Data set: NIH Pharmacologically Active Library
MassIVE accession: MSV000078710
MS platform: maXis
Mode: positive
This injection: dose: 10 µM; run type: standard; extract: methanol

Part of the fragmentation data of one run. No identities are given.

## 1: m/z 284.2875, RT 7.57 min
282.223:31 282.183:41 271.123:27 243.056:30 242.163:27 234.149:31 228.143:36 212.139:29 210.132:48 199.132:33 198.132:41 197.124:51 196.108:30 187.085:31 185.114:100 184.107:80 181.964:36 181.074:25 121.102:48 116.969:36 115.961:35 72.905:35

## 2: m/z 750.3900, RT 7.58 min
713.391:7 712.381:29 711.377:51 710.380:34 709.379:100 695.346:14 694.348:12 693.343:23 690.434:6 671.049:6 653.310:9 631.429:9 618.008:7 604.785:6 568.384:6 488.181:8 407.286:8 385.236:6 262.150:6 221.106:6 148.118:6 115.846:8

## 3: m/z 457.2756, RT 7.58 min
455.175:10 416.491:10 402.226:33 401.224:100 346.161:23 345.160:76 327.297:11 302.081:9 290.102:14 289.098:93 275.265:10 272.255:12 238.147:11 213.073:26 195.066:12 189.004:9 175.143:10 161.134:12 149.133:10 146.963:9 132.091:10 131.084:12

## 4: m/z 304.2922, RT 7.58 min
304.292:5 302.248:100 288.226:12 287.219:29 286.215:69 278.172:5 273.195:5 272.200:15 270.181:6 269.111:4 268.230:4 260.207:4 259.184:7 245.179:5 230.154:9 218.189:5 212.234:9 202.130:4 197.123:4 188.121:3 116.074:4 75.076:4

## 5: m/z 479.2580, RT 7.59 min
477.268:20 463.219:12 393.222:14 365.176:15 364.175:26 315.147:13 308.108:30 264.951:15 264.229:20 261.152:12 253.052:39 252.051:68 251.046:100 251.005:13 211.149:16 208.109:13 194.094:13 184.121:13 174.091:16 137.130:14 132.075:12 120.848:18

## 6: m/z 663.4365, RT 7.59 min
661.483:23 610.402:7 608.399:16 607.393:16 553.339:12 552.326:42 551.328:51 519.259:8 497.268:11 496.269:28 495.264:100 440.202:21 439.201:84 384.142:20 383.136:61 363.174:8 329.086:7 328.085:7 327.073:30 307.105:6 251.046:12 147.116:7

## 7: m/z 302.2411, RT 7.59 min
287.222:58 286.216:100 277.169:6 273.204:6 272.200:14 270.188:5 261.145:5 256.171:6 245.180:6 231.155:6 230.150:18 202.125:6 202.106:5 201.105:5 185.119:5 174.087:5 148.114:4 142.065:4 129.075:4 127.921:4 114.120:5 58.079:5

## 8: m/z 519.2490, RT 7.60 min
517.370:37 505.212:35 504.246:37 480.272:100 479.267:91 461.302:53 441.350:38 402.224:36 401.225:48 364.170:33 363.172:43 357.357:34 333.032:39 307.104:34 290.139:36 273.113:39 265.198:42 251.043:64 167.987:45 149.140:34 139.071:34 119.015:32

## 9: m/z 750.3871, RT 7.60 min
748.549:10 747.529:10 712.386:21 711.538:10 711.374:80 710.382:58 709.377:100 696.353:10 695.346:20 694.350:13 693.349:13 686.426:10 685.442:10 653.305:17 631.414:9 521.218:14 471.155:9 387.211:8 385.231:8 333.067:9 269.096:9 214.177:8

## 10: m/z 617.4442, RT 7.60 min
615.048:48 561.020:35 515.603:35 498.274:37 477.151:35 476.125:34 468.844:34 452.432:41 422.087:46 421.241:39 351.766:38 325.308:46 320.070:37 300.906:40 275.202:34 259.168:76 240.959:100 237.110:35 185.133:37 160.111:51 109.842:48 71.069:36

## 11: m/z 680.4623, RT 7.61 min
680.465:26 664.451:15 663.451:15 608.391:21 607.389:55 552.327:33 551.325:91 520.262:8 497.267:10 496.267:36 495.262:100 495.129:6 441.203:8 440.205:24 439.201:49 384.139:15 383.138:39 347.352:7 327.082:8 308.110:7 307.118:12 216.071:6

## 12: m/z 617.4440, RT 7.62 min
615.549:63 615.446:85 577.327:87 569.314:59 527.306:56 497.377:60 477.124:56 476.163:100 443.271:60 410.147:65 403.351:56 369.273:57 315.239:77 277.051:60 264.239:63 240.955:99 237.116:57 188.946:83 168.936:62 151.123:71 147.112:60 120.083:57

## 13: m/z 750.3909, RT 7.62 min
748.523:8 713.371:6 712.381:12 711.372:52 710.378:39 709.377:100 707.762:6 695.412:9 695.346:11 694.349:12 693.343:18 687.434:6 685.435:12 654.302:7 653.305:7 637.310:7 519.259:10 484.995:6 471.165:7 387.204:9 331.140:7 107.964:8

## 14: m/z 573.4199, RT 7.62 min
571.844:56 571.615:52 571.530:58 571.382:100 536.390:63 535.235:71 519.211:69 487.374:54 479.165:50 461.507:50 441.220:63 431.722:48 399.236:54 357.422:46 319.110:55 305.229:54 269.121:52 266.161:51 240.958:77 235.137:55 227.131:49 71.890:64

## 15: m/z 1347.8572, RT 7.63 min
688.436:5 687.441:20 686.433:36 686.350:2 685.432:100 519.263:3

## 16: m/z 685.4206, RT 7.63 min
683.438:81 519.265:86 497.281:100 496.269:91

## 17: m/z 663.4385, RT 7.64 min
663.440:4 608.394:12 607.385:22 553.330:4 552.330:26 551.328:81 497.276:17 496.269:43 495.263:100 441.198:9 440.202:26 439.201:67 385.148:4 384.144:15 383.140:51 363.171:4 328.077:5 327.078:33 307.112:6 306.215:3 251.045:7 147.120:7

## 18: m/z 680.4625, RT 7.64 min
680.465:11 664.462:18 663.449:18 609.401:7 608.393:26 607.386:61 553.330:11 553.318:8 552.328:34 551.324:100 512.254:7 497.264:12 496.265:45 495.264:83 455.209:8 440.203:27 439.202:64 385.134:8 384.141:7 383.132:23 327.077:13 247.094:6

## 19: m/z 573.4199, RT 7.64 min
571.486:55 570.858:48 550.527:43 536.243:50 535.232:58 520.214:37 519.256:100 519.204:67 519.039:44 514.518:44 505.327:39 497.941:45 474.298:38 460.204:40 459.909:57 450.250:37 317.171:41 309.141:55 175.127:41 171.000:42 137.134:49 124.112:40

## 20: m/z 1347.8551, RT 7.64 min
688.438:2 687.439:15 686.436:59 685.433:100 663.452:2

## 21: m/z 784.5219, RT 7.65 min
685.419:8 663.452:7 608.404:7 607.435:6 552.332:7 551.323:8 495.263:10 454.292:5 439.197:15 401.262:5 361.168:5 332.146:5 260.737:5 176.840:5 145.961:6 130.999:5 124.090:10 123.099:17 122.096:100 118.085:6 107.079:6 106.064:9

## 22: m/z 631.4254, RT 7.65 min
631.434:100 628.755:27 628.557:19 627.908:23 578.186:20 563.412:19 543.387:21 509.411:22 481.171:20 463.244:26 461.263:20 395.182:19 356.057:19 303.268:21 285.012:25 266.015:26 226.043:23 221.174:19 215.066:21 213.048:24 186.130:19 182.079:31

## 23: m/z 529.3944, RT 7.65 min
527.410:98 527.352:89 526.444:70 526.310:71 494.349:82 483.339:73 472.007:75 419.225:82 397.293:70 337.972:91 316.792:73 297.271:70 293.890:71 284.269:84 265.800:77 251.036:79 232.089:79 192.901:79 165.087:68 143.016:77 133.097:84 121.106:100

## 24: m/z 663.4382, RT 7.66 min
608.392:13 607.391:12 553.331:4 552.328:17 551.327:42 497.272:10 496.600:3 496.265:38 495.263:100 441.201:8 440.205:20 439.201:78 385.148:3 384.139:8 383.140:51 363.168:3 328.080:7 327.077:28 308.112:2 307.105:10 251.045:9 147.118:6

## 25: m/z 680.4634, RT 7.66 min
680.470:5 664.454:8 663.457:8 609.404:10 608.394:22 607.389:49 553.337:6 552.331:33 551.327:61 497.256:8 496.265:35 495.264:100 441.224:9 440.204:34 439.202:63 399.124:5 384.142:15 383.140:25 363.173:6 328.078:5 327.078:10 251.045:6

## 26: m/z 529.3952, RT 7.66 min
529.403:100 527.432:8 526.835:5 526.313:8 525.319:5 504.118:5 424.273:5 423.241:6 399.375:5 315.101:5 306.762:5 284.880:5 265.197:6 254.196:5 245.220:6 226.127:6 209.138:5 186.886:6 137.120:5 124.121:5 123.119:5 111.085:5

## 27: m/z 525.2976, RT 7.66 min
523.602:45 523.455:36 523.341:28 522.477:28 522.399:49 481.279:45 411.502:28 389.308:32 348.247:34 338.744:34 330.856:26 309.844:30 294.132:29 275.119:100 238.860:26 236.271:34 229.154:50 225.073:32 196.059:26 185.130:40 177.161:26 173.089:31

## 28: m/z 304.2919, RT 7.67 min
302.243:100 286.128:34 284.706:7 263.111:23 241.225:11 236.105:35 232.107:20 227.079:26 212.239:83 207.125:26 172.090:35 158.820:17 151.020:38 150.131:25 133.037:36 117.925:44 115.960:38 104.085:27 91.053:23

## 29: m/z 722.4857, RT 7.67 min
686.435:22 685.433:100 663.431:3 608.392:2 607.385:4 552.328:3 551.325:6 496.264:3 495.262:12 439.201:4 383.139:5

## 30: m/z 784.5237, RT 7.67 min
782.526:6 781.998:5 690.983:5 686.461:6 685.437:5 613.390:5 607.389:16 552.205:6 551.320:8 506.285:5 502.302:6 496.258:7 440.214:5 439.199:13 383.137:10 124.089:23 123.095:18 122.096:100 118.085:5 113.924:5 107.865:5 107.073:8

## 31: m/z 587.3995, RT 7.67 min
587.407:100 585.402:21 583.948:17 557.414:17 551.317:17 541.412:16 530.166:15 520.266:23 519.266:28 507.728:19 495.266:16 487.292:17 473.292:20 469.339:20 453.745:23 380.262:16 357.199:17 335.266:15 269.865:14 239.109:16 137.129:17 130.153:21

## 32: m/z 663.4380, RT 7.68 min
663.445:3 661.466:3 608.389:6 607.388:16 553.334:4 552.327:25 551.328:49 497.270:9 496.266:38 495.264:100 441.204:5 440.205:28 439.202:95 385.140:4 384.145:15 383.140:59 363.172:5 328.079:5 327.077:31 307.109:5 251.044:8 147.118:3

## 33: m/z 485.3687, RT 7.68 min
483.466:81 467.353:63 447.433:76 402.300:72 399.307:61 380.848:60 300.088:91 265.077:63 233.930:79 232.146:66 227.179:64 219.180:72 194.114:100 175.140:69 175.100:69 162.123:58 151.147:76 135.117:69 133.087:63 121.102:60 119.082:72 111.041:70

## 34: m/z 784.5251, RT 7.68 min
686.445:7 685.421:9 621.402:4 608.385:11 607.387:8 552.332:7 551.320:9 519.252:5 495.264:16 453.304:4 452.783:4 439.205:9 432.889:4 393.328:4 384.766:4 238.131:4 184.886:4 124.085:24 123.094:26 122.096:100 121.984:4 107.074:9

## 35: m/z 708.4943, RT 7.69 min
706.963:19 706.475:23 705.452:36 691.421:23 687.122:20 664.444:21 663.454:46 620.232:19 608.394:24 607.386:100 553.335:33 551.327:74 496.275:35 495.266:93 439.199:79 384.144:19 383.137:46 327.079:30 317.175:24 307.123:23 235.137:19 227.176:19

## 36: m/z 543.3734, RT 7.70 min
541.574:46 541.451:100 540.820:56 507.764:51 501.317:58 499.270:48 404.146:44 353.182:44 329.114:46 321.257:45 283.257:52 229.995:44 212.120:52 186.881:44 185.097:46 168.098:43 149.130:55 146.105:54 121.067:49 119.089:47 117.068:55 116.069:46

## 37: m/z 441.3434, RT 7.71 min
430.421:27 424.385:33 420.115:31 403.213:29 354.672:27 354.174:26 353.680:83 353.182:67 352.680:100 345.012:27 324.652:25 280.244:26 280.021:23 279.089:43 275.064:26 190.982:27 175.119:34 149.885:27 135.121:24 121.098:23 109.103:32 98.963:24

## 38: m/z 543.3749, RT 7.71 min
541.441:100 541.344:58 499.404:57 492.065:52 485.377:52 447.291:67 427.396:52 403.291:65 400.422:65 303.217:55 293.137:64 279.132:51 278.179:52 275.077:88 249.047:59 201.007:87 169.103:61 151.150:59 145.097:59 135.114:64 123.112:54 105.074:65

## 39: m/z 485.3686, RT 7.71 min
485.376:100 483.369:21 451.197:18 408.785:25 387.234:21 385.243:21 348.151:25 335.278:33 325.097:22 286.230:20 263.147:26 244.165:31 234.080:24 227.176:25 225.045:26 211.013:29 186.881:35 185.084:23 161.134:25 151.150:25 107.083:25 106.074:27

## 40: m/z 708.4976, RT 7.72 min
706.949:21 705.494:29 692.408:21 687.461:46 668.459:22 664.477:32 663.458:21 608.391:20 607.392:36 572.297:22 552.323:41 551.329:100 546.110:23 496.265:32 495.260:100 440.203:57 439.205:89 383.142:39 363.185:21 350.923:23 327.077:24 179.124:21

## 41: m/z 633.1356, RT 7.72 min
631.408:97 630.881:62 605.402:65 540.446:62 449.031:66 359.038:70 358.072:62 357.065:92 288.146:64 285.016:64 282.056:61 270.972:66 270.010:58 267.989:64 225.046:100 191.188:62 158.961:68 153.101:80 149.050:62 139.990:66 90.974:62 60.065:70

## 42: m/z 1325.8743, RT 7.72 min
1152.759:5 686.459:6 666.455:5 665.461:16 664.454:67 663.452:88 609.389:18 608.391:35 607.387:92 593.279:6 553.326:8 552.336:23 551.412:4 551.327:100 496.264:15 495.264:89 473.402:5 440.206:7 439.200:21 437.199:5 417.240:5 248.118:7

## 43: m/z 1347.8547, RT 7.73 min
688.447:2 687.440:10 686.438:44 685.434:100

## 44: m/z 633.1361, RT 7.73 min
631.438:74 631.365:89 630.106:62 624.846:60 568.081:64 377.129:63 359.053:73 357.071:70 356.068:59 348.154:62 344.983:63 343.207:86 342.020:93 282.051:59 281.048:100 269.997:68 253.065:85 207.035:59 175.114:64 161.139:59 150.038:67 91.057:62

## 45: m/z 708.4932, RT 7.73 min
705.442:20 687.451:31 664.447:29 663.420:20 647.431:16 627.889:20 608.394:30 607.388:100 552.331:37 551.326:98 496.275:37 495.262:63 467.315:19 457.280:18 440.223:26 439.203:73 384.140:23 383.142:31 363.179:16 275.265:16 198.130:16 80.023:17

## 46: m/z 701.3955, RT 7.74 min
698.770:100 686.442:57 685.406:65 633.167:83 631.400:51 615.300:62 574.436:51 531.364:55 495.174:61 464.368:59 428.952:52 395.281:57 371.745:55 331.393:57 308.116:65 263.079:51 226.951:74 223.058:75 189.149:58 182.125:54 96.954:59 84.945:54

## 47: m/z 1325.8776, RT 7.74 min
665.452:12 664.723:3 664.455:50 663.450:100 661.146:3 609.392:5 608.396:27 607.389:71 554.332:3 553.333:4 552.329:34 551.326:70 497.269:7 496.265:27 495.263:66 495.194:3 489.776:3 440.204:7 439.205:17 415.383:3 383.140:3 266.060:3

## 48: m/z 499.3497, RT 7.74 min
497.346:53 497.279:85 496.313:69 472.354:81 435.282:61 390.444:58 373.385:49 370.211:60 369.205:100 344.295:50 305.227:54 278.129:65 235.162:56 231.008:51 226.960:60 177.092:49 163.052:58 161.119:71 147.117:56 139.976:47 133.120:61 108.058:67

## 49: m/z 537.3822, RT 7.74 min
535.460:64 535.362:75 534.829:64 498.283:73 497.253:81 495.350:75 441.214:75 436.271:75 426.244:89 390.173:64 289.146:59 277.177:59 268.178:70 240.960:64 230.168:75 226.954:70 218.127:62 210.860:80 199.132:77 184.889:73 175.001:100 124.119:62

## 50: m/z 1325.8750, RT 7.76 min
685.423:4 665.546:3 665.451:15 664.453:45 663.452:100 639.750:3 609.399:7 608.390:53 607.388:86 606.635:4 553.334:10 552.328:27 551.325:68 497.270:3 496.266:34 495.266:79 495.112:5 440.203:6 439.202:9 422.141:3 383.130:6 308.102:3

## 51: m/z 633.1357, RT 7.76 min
631.433:100 630.081:33 555.536:27 461.289:34 387.132:31 358.028:37 357.084:36 342.212:27 309.323:30 301.065:31 299.065:48 292.152:29 288.014:27 273.053:28 268.997:29 225.039:39 171.876:40 149.043:29 138.068:29 112.955:29 109.111:40 95.088:31

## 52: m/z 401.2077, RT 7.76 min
354.193:48 353.687:42 352.675:98 325.154:41 324.655:84 324.139:46 319.113:48 296.130:50 291.086:41 271.111:44 264.096:41 264.034:100 262.050:77 260.140:48 246.028:52 239.042:48 215.054:41 191.139:56 175.112:41 173.081:41 159.114:46 95.089:52

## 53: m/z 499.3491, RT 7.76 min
497.403:82 497.297:77 472.298:89 470.233:68 442.219:63 419.719:60 414.127:67 392.697:58 371.212:68 272.232:95 261.268:58 253.226:79 229.248:79 227.179:56 227.143:63 226.957:54 219.045:65 159.112:68 158.960:100 147.122:82 135.079:56 122.015:75

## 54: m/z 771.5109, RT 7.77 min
769.852:13 760.295:13 758.156:13 724.944:14 687.425:31 686.438:29 685.428:20 663.449:15 611.416:14 607.390:25 597.509:12 551.330:14 495.258:18 439.199:13 250.277:14 219.175:12 112.886:12 110.082:12 109.077:31 108.080:100 107.917:12 107.070:15

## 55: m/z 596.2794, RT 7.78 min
594.652:68 593.390:70 555.485:54 533.012:92 498.277:68 485.732:62 481.294:75 477.216:76 443.263:71 442.304:54 441.019:54 420.090:76 385.177:62 340.362:60 309.134:71 305.130:70 281.338:54 227.203:62 225.150:100 207.102:62 199.109:54 162.053:56

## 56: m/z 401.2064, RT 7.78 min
352.677:100 342.021:33 324.655:32 294.078:24 264.110:24 253.093:32 249.025:44 228.011:28 227.918:30 225.021:25 222.023:24 222.004:26 191.144:43 173.136:26 153.915:24 147.118:24 138.059:29 136.122:23 131.088:23 127.106:30 126.837:29 100.131:25

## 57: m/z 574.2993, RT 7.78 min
572.325:42 544.268:88 543.269:64 537.312:100 445.198:54 347.178:97 305.088:39 299.050:39 291.121:62 267.097:39 259.120:39 256.228:43 242.991:66 242.145:50 235.054:58 230.107:42 218.195:43 177.161:49 157.057:39 123.112:39 116.015:73 100.022:39

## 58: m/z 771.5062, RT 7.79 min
686.442:21 685.428:47 663.442:20 607.392:20 551.329:18 537.364:11 510.815:15 495.262:37 440.188:13 439.201:16 438.793:13 408.263:12 383.132:16 219.974:11 197.115:11 114.092:19 113.074:11 112.113:11 109.080:22 108.080:100 73.926:14 61.067:11

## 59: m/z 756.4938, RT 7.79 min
753.460:21 715.378:24 712.379:35 708.469:21 691.408:22 688.440:35 686.439:54 685.431:100 663.451:22 647.425:37 607.389:21 444.479:23 440.196:21 439.232:25 424.778:21 368.765:22 346.778:22 329.194:21 279.079:34 237.061:23 230.207:23 94.066:86

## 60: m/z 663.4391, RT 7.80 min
608.390:5 607.388:9 553.337:3 552.330:17 551.327:42 497.269:5 496.269:27 495.265:100 441.208:5 440.206:22 439.203:94 385.148:3 384.145:14 383.141:73 363.172:2 328.082:6 327.078:37 308.111:3 307.107:6 251.047:10 147.115:6

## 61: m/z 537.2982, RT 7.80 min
537.306:100 535.312:12 494.372:10 480.784:10 425.217:12 419.291:11 397.893:12 393.258:11 363.168:12 327.769:12 307.097:9 250.293:12 250.135:9 243.258:9 232.851:9 232.050:13 229.169:9 226.918:9 223.064:10 221.761:12 155.147:9 105.036:11

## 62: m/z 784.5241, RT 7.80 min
664.449:5 663.452:3 608.391:4 607.388:12 553.315:3 552.332:5 551.325:7 497.269:3 496.264:5 495.268:10 440.214:3 439.199:11 383.139:4 124.085:19 123.095:18 122.096:100 122.064:3 107.074:6 106.063:3 80.112:2 75.028:2 48.994:2

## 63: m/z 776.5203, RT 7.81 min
772.998:17 689.468:17 663.459:14 609.388:15 608.396:17 607.387:43 554.336:14 552.328:20 551.325:44 533.320:17 496.263:18 495.264:100 439.199:47 384.146:14 375.253:14 121.108:14 118.083:15 117.091:14 114.092:27 114.001:16 111.083:18 109.075:14
